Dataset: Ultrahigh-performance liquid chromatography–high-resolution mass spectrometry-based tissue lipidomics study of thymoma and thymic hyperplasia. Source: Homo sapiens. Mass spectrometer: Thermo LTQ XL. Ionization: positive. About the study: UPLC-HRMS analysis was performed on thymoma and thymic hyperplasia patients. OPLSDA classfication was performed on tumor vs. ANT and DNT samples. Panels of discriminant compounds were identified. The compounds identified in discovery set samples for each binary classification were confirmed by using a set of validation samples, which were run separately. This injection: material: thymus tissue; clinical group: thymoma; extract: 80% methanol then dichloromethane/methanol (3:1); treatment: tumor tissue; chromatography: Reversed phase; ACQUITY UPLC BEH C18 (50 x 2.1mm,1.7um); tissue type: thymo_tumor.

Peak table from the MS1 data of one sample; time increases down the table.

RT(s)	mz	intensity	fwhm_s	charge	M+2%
66	354.335	9.3e3	8	-	-
67	898.598	7.2e4	5	2	-
67	454.388	6.6e4	5	1	-
67	328.295	3.5e4	5	-	-
67	117.138	2.2e4	12	-	-
67	464.312	1.7e4	5	-	-
67	628.496	1.5e4	5	1	-
67	619.752	1.2e4	6	3	-
67	605.077	1.1e4	5	3	-
68	558.353	9.7e4	6	1	-
68	177.033	7.7e4	12	-	-
68	311.013	3.4e4	11	-	-
68	113.107	3.0e4	12	-	-
68	436.341	2.7e4	7	1	-
68	130.158	2.0e4	12	-	-
68	116.143	1.9e4	11	-	-
68	584.470	1.8e4	6	1	-
68	534.389	1.7e4	5	-	-
68	440.312	1.4e4	6	-	-
68	103.122	1.4e4	7	-	-
68	270.315	1.2e4	7	-	-
68	645.463	1.1e4	5	-	-
68	429.403	9.5e3	11	-	-
69	854.574	1.0e5	5	2	-
69	399.368	8.7e4	4	1	-
69	876.587	8.6e4	5	2	-
69	145.169	4.3e4	7	-	-
69	115.122	2.1e4	9	-	-
69	363.309	1.9e4	5	-	-
69	480.403	1.7e4	5	1	-
69	392.266	1.6e4	7	-	-
69	623.449	8.2e3	4	-	-
69	449.347	7.9e3	7	-	-
70	832.561	9.3e4	5	2	-
70	427.297	4.4e4	6	1	-
70	540.444	2.6e4	5	1	-
70	568.425	1.8e4	4	1	-
70	300.289	1.6e4	11	-	-
70	380.336	1.3e4	5	-	-
70	601.436	1.1e4	5	2	-
71	511.519	5.9e4	3	-	-
71	810.547	5.4e4	8	2	-
71	283.274	4.6e4	6	1	-
71	376.292	3.0e4	8	1	-
71	464.320	2.7e4	5	1	28
71	496.418	1.3e4	7	1	-
71	422.346	8.2e3	4	-	-
72	524.345	2.4e4	8	-	-
72	561.533	2.3e4	8	1	-
72	524.416	1.7e4	7	-	-
72	524.323	1.5e4	9	-	-
72	524.313	1.2e4	8	-	-
72	562.325	9.9e3	9	-	-
72	100.075	8.2e3	52	-	-
73	228.196	3.8e4	6	-	-
73	425.373	2.8e4	6	1	-
73	525.388	2.0e4	7	-	-
73	244.190	1.9e4	12	-	-
73	273.290	1.4e4	6	-	-
73	309.289	1.2e4	7	-	-
73	1003.668	1.1e4	6	-	-
73	506.360	9.9e3	8	-	-
73	437.191	8.7e3	11	-	-
73	377.258	8.2e3	6	-	-
73	1045.714	7.9e3	4	-	-
74	1025.653	3.0e4	8	1	15
74	1031.700	1.9e4	7	1	-
74	594.331	1.3e4	7	-	-
74	1067.701	1.3e4	5	1	-
74	1071.687	1.2e4	6	1	-
74	131.094	1.2e4	8	-	-
74	1019.700	1.2e4	8	1	-
74	448.184	1.0e4	7	-	-
74	452.393	8.8e3	10	-	-
75	458.304	1.9e4	14	1	-
75	798.030	1.4e4	5	2	-
75	1073.745	1.2e4	6	1	-
75	366.230	1.1e4	11	-	-
75	134.044	9.2e3	22	-	-
75	128.070	8.9e3	7	-	-
75	875.602	8.1e3	6	-	-
75	496.377	8.1e3	8	-	-
76	320.234	8.1e4	7	1	5
76	105.042	4.4e4	9	-	-
76	623.528	3.1e4	7	1	-
76	788.534	2.8e4	9	2	-
76	665.574	2.3e4	7	1	-
76	196.797	1.9e4	6	-	-
76	411.357	1.2e4	7	-	-
76	938.572	1.2e4	5	1	-
76	437.372	1.1e4	7	1	-
76	679.516	1.1e4	5	-	-
76	524.318	1.0e4	8	-	-
76	507.361	8.9e3	13	-	-
76	444.360	8.4e3	13	-	-
76	198.693	8.4e3	9	-	-
76	140.889	8.2e3	8	-	-
77	1005.685	4.8e4	5	1	11
77	196.799	1.7e4	8	-	-
77	391.305	1.0e4	7	-	-
77	506.354	1.0e4	11	-	-
78	625.531	4.5e4	6	1	-
78	766.519	3.1e4	10	2	-
78	563.566	2.4e4	9	1	-
78	534.353	2.1e4	8	-	-
78	745.009	1.5e4	10	2	-
78	563.511	1.4e4	7	-	-
78	282.264	1.3e4	9	-	-
78	282.295	1.3e4	7	-	-
78	198.687	1.2e4	6	-	-
78	563.585	1.1e4	8	-	-
78	397.341	1.0e4	7	-	-
78	282.255	8.6e3	7	-	-
78	510.345	7.8e3	7	-	-
79	917.783	8.7e4	6	1	17
79	563.536	2.7e4	9	-	-
79	282.287	1.9e4	12	1	-
79	282.268	1.9e4	9	-	-
79	353.265	1.7e4	6	-	-
79	576.399	1.5e4	8	1	-
79	408.307	1.4e4	10	-	-
79	348.310	1.2e4	6	-	-
79	417.320	1.1e4	5	-	-
79	963.639	9.1e3	4	1	-
79	198.689	8.9e3	12	-	-
80	707.500	2.4e4	5	1	-
80	691.525	2.4e4	6	1	-
80	682.517	2.4e4	7	1	-
80	1198.023	1.9e4	6	1	-
80	983.607	1.2e4	6	1	-
80	504.297	1.1e4	10	-	-
80	685.516	1.0e4	6	1	-
80	634.535	1.0e4	6	-	-
80	401.246	1.0e4	9	-	-
80	966.787	9.4e3	5	1	-
81	302.305	2.0e4	20	-	-
81	296.294	1.3e4	10	-	-
81	364.341	9.3e3	8	-	-
81	565.401	9.0e3	9	1	-
81	532.225	8.5e3	7	-	-
81	916.749	8.4e3	5	-	-
81	472.356	7.7e3	14	-	-
82	744.508	2.1e4	10	-	-
82	308.294	1.1e4	11	-	-
83	327.336	3.9e4	15	1	-
83	722.494	2.2e4	7	2	-
83	589.564	9.1e3	9	-	-
85	174.160	6.3e4	25	-	-
85	204.122	1.4e4	13	-	-
85	212.149	1.3e4	26	-	-
86	195.122	2.7e4	212	-	-
86	700.481	1.3e4	9	2	-
87	460.268	5.3e4	18	1	-
87	558.435	3.6e4	6	1	-
87	656.223	1.4e4	6	1	23
87	172.133	1.3e4	109	-	-
88	121.122	6.8e4	140	-	-
88	538.384	2.0e4	6	1	-
88	678.468	1.3e4	9	2	-
88	426.465	1.3e4	6	1	-
89	162.112	2.1e4	18	-	-
89	536.405	1.6e4	7	1	-
90	466.328	5.8e4	6	1	-
90	284.206	8.1e3	18	-	-
91	482.418	1.8e4	8	1	-
92	456.403	4.0e4	6	1	-
92	725.518	9.6e3	8	2	-
93	145.169	7.0e4	14	-	-
94	562.421	1.7e4	8	1	-
94	356.326	1.3e4	7	-	-
94	703.504	1.2e4	8	2	-
95	382.341	1.7e4	7	1	-
95	468.342	8.5e3	7	-	-
98	436.341	4.5e4	18	1	-
98	104.070	3.5e4	269	-	-
98	681.492	1.6e4	7	2	-
98	429.403	1.2e4	23	1	-
99	659.479	1.4e4	8	2	-
99	240.180	8.7e3	17	-	-
100	324.216	2.0e4	13	-	-
100	143.154	1.0e4	14	-	-
101	637.466	2.2e4	7	2	-
103	565.564	2.8e4	7	1	-
103	311.305	1.2e4	7	-	-
104	355.331	2.4e4	7	1	-
104	615.452	1.3e4	8	2	-
104	387.267	7.8e3	6	-	-
105	447.324	1.5e4	8	1	-
105	593.440	1.3e4	7	1	-
106	492.351	2.0e4	7	1	-
106	536.368	1.5e4	6	1	-
107	301.321	4.8e4	5	1	-
107	332.291	3.6e4	6	1	-
107	591.580	2.5e4	9	-	-
107	365.313	2.4e4	5	1	-
107	578.415	1.9e4	9	1	-
109	552.401	4.5e4	8	1	-
109	641.592	8.8e3	6	1	-
110	592.576	4.1e4	5	1	-
110	473.339	8.1e3	6	-	-
111	355.367	3.8e4	11	1	-
111	522.202	1.3e4	6	-	-
111	486.335	1.0e4	11	1	-
111	571.427	9.6e3	9	2	-
111	388.388	8.4e3	7	1	-
112	309.290	4.8e4	8	1	-
113	436.341	8.5e4	8	1	-
114	549.414	1.0e4	8	2	-
114	414.404	9.0e3	7	-	-
117	490.423	1.1e4	10	1	-
117	527.400	9.0e3	8	2	-
121	742.634	5.7e4	7	1	7
121	429.278	5.6e4	9	1	-
121	741.580	4.8e4	7	1	7
121	489.335	3.2e4	8	1	-
121	747.589	1.6e4	7	1	10
121	769.668	1.5e4	9	-	-
121	741.637	1.1e4	7	-	-
121	763.561	1.1e4	7	1	-
122	376.341	2.4e4	8	1	-
122	563.257	9.7e3	10	1	-
123	368.424	5.1e4	8	1	-
124	122.096	9.1e3	91	-	-
125	504.404	9.4e3	9	1	-
127	355.331	1.2e4	8	1	-
128	167.012	2.6e4	159	-	-
128	460.267	1.6e4	62	1	-
129	168.123	1.3e4	189	-	-
134	860.663	8.0e3	9	1	-
136	934.639	6.1e4	9	1	15
136	431.177	5.2e4	7	1	-
138	538.143	9.5e4	9	1	13
138	566.173	1.9e4	8	1	18
138	816.637	8.1e3	9	1	20
139	564.436	2.0e4	10	1	-
140	538.421	2.0e4	10	1	-
140	240.180	9.1e3	50	-	-
143	145.169	7.0e4	25	-	-
143	113.107	4.9e4	70	-	-
143	772.611	9.8e3	8	1	-
144	702.211	2.4e4	8	1	25
144	151.096	1.1e4	188	-	-
144	730.241	8.7e3	9	1	29
145	568.425	7.9e3	9	1	-
147	115.122	4.4e4	42	-	-
149	590.453	7.9e4	9	1	2
149	728.585	8.2e3	10	1	-
151	132.101	1.0e5	8	-	-
155	126.054	1.3e4	201	-	-
156	174.160	8.9e4	83	-	-
156	684.560	1.1e4	9	1	-
157	355.331	1.1e4	8	1	-
158	116.143	3.5e4	75	-	-
159	410.316	1.4e4	8	1	-
162	640.533	9.3e3	8	1	-
163	240.268	8.7e4	10	1	-
163	241.252	4.4e4	10	1	-
163	171.149	4.4e4	108	-	-
163	283.299	4.3e4	9	1	-
163	516.424	2.3e4	12	1	-
163	144.101	1.7e4	221	-	-
165	265.007	1.1e4	125	-	-
166	309.314	1.3e4	10	1	-
167	145.169	6.8e4	48	-	-
167	266.284	2.2e4	12	-	-
170	151.061	9.1e3	20	-	-
170	596.507	8.6e3	8	1	-
173	186.043	2.2e4	147	-	-
173	475.355	1.5e4	9	1	-
174	312.325	3.0e4	8	1	-
174	355.367	1.7e4	8	1	-
175	649.659	7.4e4	6	1	6
177	132.101	1.0e5	5	-	-
177	383.398	4.1e4	11	1	-
177	606.447	1.1e4	10	1	-
177	304.299	9.4e3	16	1	-
180	311.305	2.4e4	9	1	-
180	416.419	9.6e3	8	1	-
181	115.122	4.7e4	52	-	-
182	132.101	9.9e4	6	-	-
186	103.122	2.8e4	112	-	-
187	174.160	8.6e4	25	-	-
187	113.107	5.2e4	68	-	-
187	111.091	4.2e4	120	-	-
189	117.138	5.1e4	92	-	-
190	130.158	2.8e4	186	-	-
190	110.059	1.9e4	247	-	-
193	642.434	4.4e4	9	1	-
194	116.106	1.4e4	188	-	-
194	424.332	1.0e4	9	1	-
198	698.496	1.3e4	10	1	-
201	141.113	1.8e4	178	-	-
203	145.169	7.4e4	7	-	-
203	516.424	4.7e4	9	1	3
203	139.122	1.4e4	181	-	-
203	143.154	1.1e4	47	-	-
206	130.086	2.3e4	250	-	-
209	647.510	1.3e4	9	1	-
210	184.073	1.2e4	114	-	-
210	109.075	8.3e3	89	-	-
211	280.162	9.1e3	200	-	-
213	115.122	4.4e4	14	-	-
215	145.169	6.7e4	9	-	-
215	150.112	7.9e3	51	-	-
218	123.055	4.7e4	20	-	-
220	612.162	7.8e4	11	1	17
222	673.526	6.0e4	9	1	4
222	640.192	8.6e3	15	-	-
228	121.122	5.8e4	4	-	-
228	115.122	4.5e4	83	1	-
228	566.452	2.8e4	11	1	-
228	114.091	8.6e3	161	-	-
229	174.160	9.2e4	4	-	-
229	117.138	5.1e4	50	-	-
229	268.300	3.5e4	18	-	-
229	311.330	1.3e4	18	-	-
229	836.540	9.4e3	21	1	-
231	113.107	5.2e4	13	-	-
231	111.091	4.0e4	105	-	-
231	100.111	2.4e4	198	-	-
232	145.169	7.9e4	13	-	-
232	269.283	9.2e3	18	1	-
235	324.216	3.6e4	124	-	-
235	530.345	2.2e4	165	-	-
237	618.483	9.0e3	14	-	-
237	384.934	7.9e3	119	-	-
241	330.336	3.5e4	175	-	-
241	726.527	8.9e3	8	1	-
244	113.107	5.2e4	32	-	-
244	776.228	1.2e4	8	1	40
245	492.460	8.9e3	7	1	-
247	132.101	9.5e4	3	-	-
248	358.367	3.3e4	120	-	-
249	556.528	4.2e4	8	1	4
250	448.390	4.9e4	8	1	-
250	429.372	4.3e4	7	1	-
250	492.439	1.8e4	8	1	-
253	1151.701	1.3e4	8	1	22
255	430.407	1.5e4	104	-	-
255	812.541	1.3e4	15	1	-
255	367.335	1.0e4	7	1	-
255	431.350	7.7e3	8	1	-
256	123.055	5.1e4	40	-	-
256	661.525	1.5e4	8	1	-
256	476.408	1.2e4	8	1	-
258	113.107	4.8e4	75	-	-
258	214.089	1.2e4	175	1	-
260	828.550	8.1e3	11	1	17
264	174.160	8.8e4	13	-	-
264	788.541	3.9e4	16	1	11
264	512.518	1.3e4	10	1	-
266	121.122	7.9e4	17	-	-
267	924.556	9.7e3	9	1	18
268	512.490	1.1e4	3	-	-
269	687.541	1.2e4	10	1	-
270	132.101	1.0e5	4	-	-
270	145.169	7.6e4	26	-	-
271	121.122	8.7e4	7	-	-
271	719.568	6.2e4	9	1	7
271	608.463	2.1e4	9	1	-
272	123.055	4.6e4	13	-	-
272	448.434	8.7e3	9	1	-
275	429.404	8.6e4	133	-	-
275	116.143	4.0e4	134	1	-
281	698.498	1.0e5	7	1	5
281	670.466	4.2e4	8	1	8
281	125.107	3.0e4	195	-	-
282	174.160	8.6e4	30	-	-
282	145.169	7.7e4	8	-	-
282	814.556	1.7e4	11	1	-
283	279.159	7.0e4	248	-	-
283	171.149	4.7e4	140	-	-
283	717.552	3.1e4	8	1	5
283	900.557	1.9e4	9	1	11
285	121.122	8.9e4	19	-	-
286	123.055	4.8e4	122	-	-
287	778.535	1.7e4	9	1	-
288	145.169	7.1e4	4	-	-
288	516.424	6.2e4	10	1	3
288	838.557	2.8e4	16	1	-
289	572.486	1.0e4	32	1	-
289	726.528	9.2e3	10	1	-
290	870.597	2.1e4	9	1	14
290	437.344	2.0e4	66	-	-
290	402.347	8.2e3	7	1	-
291	145.169	7.4e4	4	-	-
292	184.169	1.1e4	217	-	-
294	804.552	6.4e4	29	1	11
294	548.517	6.4e4	8	1	5
295	686.180	2.0e4	14	1	34
295	138.054	1.2e4	197	-	-
295	427.355	1.0e4	8	-	-
296	428.364	9.0e4	12	1	-
296	121.122	8.1e4	9	-	-
296	675.509	9.5e3	8	1	-
298	145.169	7.5e4	27	1	-
298	697.522	9.5e3	10	1	-
299	745.504	2.0e4	9	1	-
300	675.523	1.2e4	12	-	-
301	574.533	2.9e4	9	1	7
